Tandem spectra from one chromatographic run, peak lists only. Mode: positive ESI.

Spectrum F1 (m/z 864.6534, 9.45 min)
top, >70%:
184.0727
mid, 10-30%:
389.3224, 603.5316, 604.5328, 605.5497, 606.5505
low, <10%:
95.0868, 127.0804, 139.1022, 185.0745, 245.2348, 262.0586, 265.2546, 365.3075, 385.2703, 389.3949, 390.0983, 390.2995, 425.1791, 467.2993, 474.3753, 522.5135, 549.4044, 615.2747, 674.6497, 719.6445, 721.6624, 734.5714, 744.6083, 748.6055, 802.5331, 805.4764, 806.6235, 861.6384, 862.5641, 862.6188

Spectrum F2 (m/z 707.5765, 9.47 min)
top, >70%:
184.0726
mid, 10-30%:
339.2879, 340.2889, 563.5335, 564.5364, 565.5468
low, <10%:
121.0996, 129.1279, 136.0167, 185.0717, 237.1083, 247.2407, 254.1425, 257.2512, 266.2540, 266.2814, 267.2910, 273.1463, 280.2759, 281.2767, 289.2951, 308.2951, 311.2478, 313.2742, 324.3002, 341.2861, 342.2912, 373.1795, 380.1837, 400.2137, 405.2328, 423.3217, 453.0341, 566.5428, 645.5119, 703.0804

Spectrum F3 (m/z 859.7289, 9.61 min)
top, >70%:
184.0731
mid, 10-30%:
185.0764, 856.7178
low, <10%:
186.0806, 857.7187, 859.7247

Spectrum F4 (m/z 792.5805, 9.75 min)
top, >70%:
184.0730
mid, 10-30%:
605.5481, 606.5508
low, <10%:
185.0770, 186.0785, 352.2844, 607.5546, 737.5450, 788.6088, 789.6181, 792.5836

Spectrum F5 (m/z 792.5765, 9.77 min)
top, >70%:
184.0727
high, 30-70%:
605.5502
mid, 10-30%:
185.0765, 606.5527
low, <10%:
186.0769, 352.2870, 607.5554, 733.5126, 737.5449, 788.6099, 789.6174, 792.5841

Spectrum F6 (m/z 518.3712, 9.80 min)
top, >70%:
361.1921
high, 30-70%:
417.2529
mid, 10-30%:
305.1303, 362.1987, 418.2554, 473.3170, 474.3168
low, <10%:
95.0854, 111.0779, 123.0588, 124.1182, 125.0957, 137.0226, 184.0769, 249.0619, 263.1259, 295.1616, 306.1359, 321.2096, 387.3721, 459.3386, 475.3209, 485.2287, 497.2869, 515.4550, 516.3583, 516.4515

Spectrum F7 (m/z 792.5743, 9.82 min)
top, >70%:
184.0726
high, 30-70%:
605.5487
mid, 10-30%:
606.5535
low, <10%:
124.9999, 185.0763, 186.0758, 607.5508, 737.5427, 788.6132, 789.6163, 790.6211

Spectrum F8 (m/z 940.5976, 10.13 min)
top, >70%:
940.5962
low, <10%:
163.1486, 184.0762, 216.0670, 225.1107, 362.2724, 416.1806, 417.1805, 420.1823, 502.3015, 527.3072, 528.2897, 529.3083, 551.4879, 564.2280, 581.2556, 599.5215, 620.3022, 638.2910, 639.3155, 641.3220, 677.3409, 683.5093, 695.3746, 727.6147, 732.3904, 734.4176, 740.5530, 750.4403, 752.4354, 756.5417, 760.5804, 782.5700, 937.5566, 937.7473, 938.5698

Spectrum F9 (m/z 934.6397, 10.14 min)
top, >70%:
637.3010
high, 30-70%:
184.0699, 471.2356, 527.2975, 581.2354, 638.3054, 693.3647, 731.4173, 749.4300, 750.4237
mid, 10-30%:
259.1678, 415.1701, 528.2971, 563.2211, 582.2360, 584.3752, 619.2865, 639.4237, 675.3459, 694.3599, 806.4933, 844.5488, 934.6326
low, <10%:
107.0459, 219.1720, 223.0596, 513.2458, 529.3016, 562.3861, 620.2955, 621.2968, 732.3957, 733.4352, 751.4241, 899.6011, 932.7251

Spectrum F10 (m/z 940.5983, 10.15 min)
top, >70%:
940.5953
mid, 10-30%:
283.0168, 937.5800
low, <10%:
95.0881, 123.0813, 163.1111, 179.1048, 185.0740, 220.1789, 263.1369, 323.1940, 339.2733, 361.1862, 361.2667, 369.1892, 406.1803, 414.1799, 435.2642, 437.2607, 449.3099, 472.2394, 528.3046, 597.3444, 621.4692, 637.3157, 639.2976, 683.5505, 694.3676, 697.4838, 707.5107, 766.4396, 769.5695, 773.5248, 882.5972, 938.5826, 938.6718

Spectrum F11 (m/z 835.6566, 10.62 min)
top, >70%:
184.0718
mid, 10-30%:
361.2766, 776.5986
low, <10%:
86.0955, 86.1213, 105.0697, 109.1023, 124.9988, 131.0854, 146.9812, 183.1907, 185.0779, 269.2293, 362.2763, 363.2809, 387.2858, 389.3033, 474.3752, 475.3740, 561.5187, 651.5390, 652.5244, 652.5933, 653.5429, 747.5034, 775.5107, 775.5760, 776.5170, 777.5928, 778.6038, 831.7249, 835.6615

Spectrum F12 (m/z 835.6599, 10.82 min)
top, >70%:
184.0728
mid, 10-30%:
361.2703, 362.2699, 651.5250, 653.5939, 776.5864, 835.6636
low, <10%:
86.0973, 146.9788, 164.0136, 185.0560, 185.0783, 195.0748, 203.1778, 207.9987, 253.1390, 270.2278, 363.2828, 389.2996, 474.3623, 501.2620, 542.3022, 652.5321, 652.6188, 653.5391, 696.6423, 747.4882, 775.5301, 776.5172, 777.5479, 777.6260, 778.5995, 831.6947, 832.6171, 832.7140, 833.6401

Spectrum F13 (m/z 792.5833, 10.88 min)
top, >70%:
184.0729
mid, 10-30%:
146.9803, 605.5494
low, <10%:
185.0772, 352.2823, 589.5506, 606.5474, 611.5361, 653.5498, 733.5181, 734.5144, 735.5264, 736.5364, 737.5445, 792.5870

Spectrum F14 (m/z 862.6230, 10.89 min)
top, >70%:
264.2675, 520.5078
high, 30-70%:
184.0727, 521.5103, 844.6136
mid, 10-30%:
252.2668, 282.2771, 502.4930, 677.5420, 845.6074
low, <10%:
153.1659, 185.0749, 196.0674, 207.9970, 220.1417, 247.2478, 253.0962, 265.2731, 311.1476, 389.2991, 390.3001, 392.3159, 451.3520, 490.4996, 503.5014, 504.5067, 505.3402, 522.5252, 538.5324, 539.5161, 656.5823, 682.5711, 801.5190, 859.7325, 860.6413, 862.6129

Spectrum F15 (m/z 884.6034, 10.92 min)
top, >70%:
184.0716, 884.6038
mid, 10-30%:
882.7357
low, <10%:
115.0765, 179.0598, 185.0733, 186.0797, 193.1176, 249.1097, 255.1158, 255.1474, 256.2607, 283.0175, 283.1638, 307.1562, 308.2888, 325.1271, 405.3185, 433.2466, 453.3185, 511.2661, 511.3288, 523.3295, 547.4442, 557.5677, 578.5233, 601.5109, 618.4980, 818.5851, 821.6511, 880.7086, 881.7045, 881.8448, 882.5763, 882.6263, 882.6758

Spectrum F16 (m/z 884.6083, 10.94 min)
top, >70%:
884.6053
high, 30-70%:
184.0734
low, <10%:
146.9802, 184.1116, 185.0749, 185.1092, 186.0793, 191.1791, 213.1167, 221.1073, 283.0368, 283.2547, 288.2849, 375.1873, 429.2548, 466.2056, 499.3027, 556.5280, 557.5304, 625.5039, 740.4837, 757.5435, 863.6365, 880.7124, 881.5714, 881.7054, 882.6378, 882.7260

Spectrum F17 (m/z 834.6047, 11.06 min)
top, >70%:
184.0731
mid, 10-30%:
146.9808, 185.0757, 361.2718, 834.5928
low, <10%:
164.9896, 186.0798, 362.2745, 399.1941, 401.1766, 403.3179, 405.2611, 474.3708, 651.5281, 652.5290, 652.6132, 653.5951, 775.5233, 776.5278, 776.6007, 777.5929, 830.7015, 831.7079, 832.6105, 832.7115

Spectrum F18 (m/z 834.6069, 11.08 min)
top, >70%:
184.0729
mid, 10-30%:
361.2731, 776.5955, 834.5962
low, <10%:
86.0970, 146.9814, 185.0741, 387.2961, 389.3063, 447.2935, 474.3726, 629.5343, 651.5285, 652.5957, 693.6168, 775.5309, 777.5259, 777.5964, 778.5950, 830.6906, 831.3727, 831.7083, 832.7050

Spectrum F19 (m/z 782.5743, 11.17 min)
top, >70%:
184.0734
mid, 10-30%:
146.9812
low, <10%:
185.0804, 337.2786, 389.3005, 577.5205, 599.4962, 600.5092, 723.4937, 782.5667

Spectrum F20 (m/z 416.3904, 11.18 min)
top, >70%:
416.3889
mid, 10-30%:
150.0906
low, <10%:
97.0625, 105.0656, 111.0796, 112.0832, 113.0563, 121.0983, 122.0943, 132.0928, 137.0631, 153.0525, 165.1072, 166.0671, 178.1278, 195.0928, 245.1314, 284.1874, 370.1893, 397.3615

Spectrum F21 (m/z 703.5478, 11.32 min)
top, >70%:
184.0733
high, 30-70%:
339.2868
mid, 10-30%:
264.2711, 265.2710, 337.2723, 340.2856, 364.2623, 701.5394, 701.5903
low, <10%:
91.0549, 124.9957, 135.1156, 181.0883, 209.1160, 233.1849, 247.2402, 252.2691, 255.1157, 256.2591, 266.2892, 274.2773, 287.1720, 308.2917, 311.1394, 313.2745, 338.2763, 341.2923, 349.1646, 352.1729, 359.1810, 399.1915, 502.5060, 563.5392, 683.5895, 684.5700, 700.5807

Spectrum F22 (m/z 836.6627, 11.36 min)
top, >70%:
184.0728
high, 30-70%:
361.2739, 776.6055, 834.5984
mid, 10-30%:
146.9801, 474.3698, 651.5366, 652.5955, 775.5396, 776.5229, 777.5942, 778.5481, 779.5441, 836.6550
low, <10%:
86.0942, 93.1159, 95.0845, 117.0738, 121.0618, 185.0670, 207.9947, 209.0781, 225.1187, 291.2720, 362.2739, 446.3754, 629.5424, 631.5601, 634.6000, 652.5364, 653.5385, 653.5936, 747.4849, 768.5950, 778.5972, 833.6577

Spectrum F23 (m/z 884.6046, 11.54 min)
top, >70%:
884.6064
high, 30-70%:
184.0713
low, <10%:
97.1012, 124.9950, 164.0116, 179.1051, 183.0631, 185.0722, 185.1051, 251.1228, 253.0974, 271.0948, 273.1638, 281.1319, 283.0081, 339.2700, 348.0993, 367.1873, 381.1118, 401.1709, 409.2162, 415.1759, 419.1731, 435.2684, 471.2881, 473.3834, 483.2711, 509.4458, 563.3118, 604.5195, 613.5731, 839.6003, 882.6313, 882.7391, 882.7905, 882.8903

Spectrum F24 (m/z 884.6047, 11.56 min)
top, >70%:
884.6059
high, 30-70%:
184.0721
low, <10%:
95.0843, 156.1074, 164.0126, 186.0784, 221.1554, 244.1530, 252.0980, 263.0429, 277.1713, 291.1931, 317.2511, 328.1395, 397.2207, 419.2233, 424.2011, 425.1971, 427.2361, 449.2097, 479.2015, 575.3080, 579.3740, 603.5140, 615.4440, 629.5475, 742.6523, 818.6106, 820.6264, 841.5995, 848.8840, 856.6667, 880.6855, 881.7274, 882.4703, 882.7319

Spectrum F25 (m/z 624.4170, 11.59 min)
top, >70%:
495.2634, 551.3281
high, 30-70%:
439.2017
mid, 10-30%:
496.2655, 552.3350, 607.3885, 608.3906
low, <10%:
123.0415, 179.0654, 195.0988, 219.0966, 224.0984, 247.0636, 251.0807, 255.1176, 263.1238, 286.3012, 293.1353, 297.1629, 307.2239, 319.1497, 325.1884, 338.1632, 351.1931, 363.2545, 363.3298, 379.2067, 379.2395, 405.3344, 413.3034, 435.1959, 439.2650, 441.2006, 495.3380, 497.2824, 609.3963

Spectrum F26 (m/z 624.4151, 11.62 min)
top, >70%:
495.2620
high, 30-70%:
551.3277, 607.3815
mid, 10-30%:
133.1053, 153.0984, 165.0620, 213.1040, 439.2086, 496.2670, 552.3479
low, <10%:
137.0597, 139.0758, 179.0646, 179.1091, 181.0839, 189.0878, 211.2106, 235.1320, 249.1815, 250.1390, 255.1196, 265.0735, 269.0785, 269.1316, 281.1258, 285.0179, 299.0956, 303.2366, 319.2756, 337.1295, 347.3004, 359.2520, 419.2075, 440.2038, 497.2829, 509.2852

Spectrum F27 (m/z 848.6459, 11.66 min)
top, >70%:
184.0716
mid, 10-30%:
791.5917, 848.6456
low, <10%:
86.0954, 97.1038, 104.1088, 184.1438, 184.1598, 185.0797, 189.1353, 235.1211, 339.2092, 341.0671, 385.3903, 427.1815, 449.2367, 551.4041, 646.5687, 662.5558, 667.5831, 685.6445, 749.5094, 782.5725, 783.5693, 785.5511, 786.5682, 787.5574, 788.5831, 789.5736, 790.5142, 790.5794, 792.4174, 792.5806, 794.6097, 817.6060, 846.6312

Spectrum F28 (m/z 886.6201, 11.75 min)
top, >70%:
884.6078, 886.6287
mid, 10-30%:
184.0750
low, <10%:
185.0806, 186.0836, 203.1884, 235.1331, 283.0157, 283.1158, 311.1475, 339.2741, 346.2060, 366.1177, 368.1626, 441.2546, 453.2090, 455.2343, 461.2311, 467.1749, 520.3176, 619.3837, 633.4706, 667.5784, 721.6052, 747.5137, 754.5573, 756.5678, 763.6973, 800.5112, 819.5889, 824.6684, 825.8286, 827.5593, 882.7294, 883.6359, 884.7491

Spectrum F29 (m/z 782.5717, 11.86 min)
top, >70%:
184.0728
mid, 10-30%:
146.9812, 185.0794, 337.2805, 577.5078, 600.5009, 723.5032
low, <10%:
169.1485, 184.1076, 184.1625, 203.1747, 212.1627, 308.2979, 335.3319, 358.3118, 389.3095, 390.3049, 391.3286, 393.3360, 403.2089, 467.2621, 524.3834, 599.2366, 599.4907, 600.5748, 639.5715, 642.6002, 724.4963, 736.5306, 737.5668, 759.5124

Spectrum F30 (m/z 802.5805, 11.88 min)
top, >70%:
184.0740
mid, 10-30%:
660.5881, 800.6573, 802.5704
low, <10%:
104.1091, 164.0080, 181.0819, 185.0698, 267.2732, 361.2683, 385.2768, 387.2863, 389.2965, 418.3057, 446.3393, 639.5657, 657.5699, 749.5241, 757.5565, 768.5905, 783.5609, 795.6066, 799.6868, 800.5595, 800.6030

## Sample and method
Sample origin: Homo sapiens
Mass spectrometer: maXis
Sample: method: Bruker maXis Impact II, C18 reversed-phase LC-MS/MS; material: sputum; clinical group: cystic fibrosis; extract: ethyl acetate and methanol
Title: Longitudinal CF Sputum Samples
Tags: Cystic Fibrosis
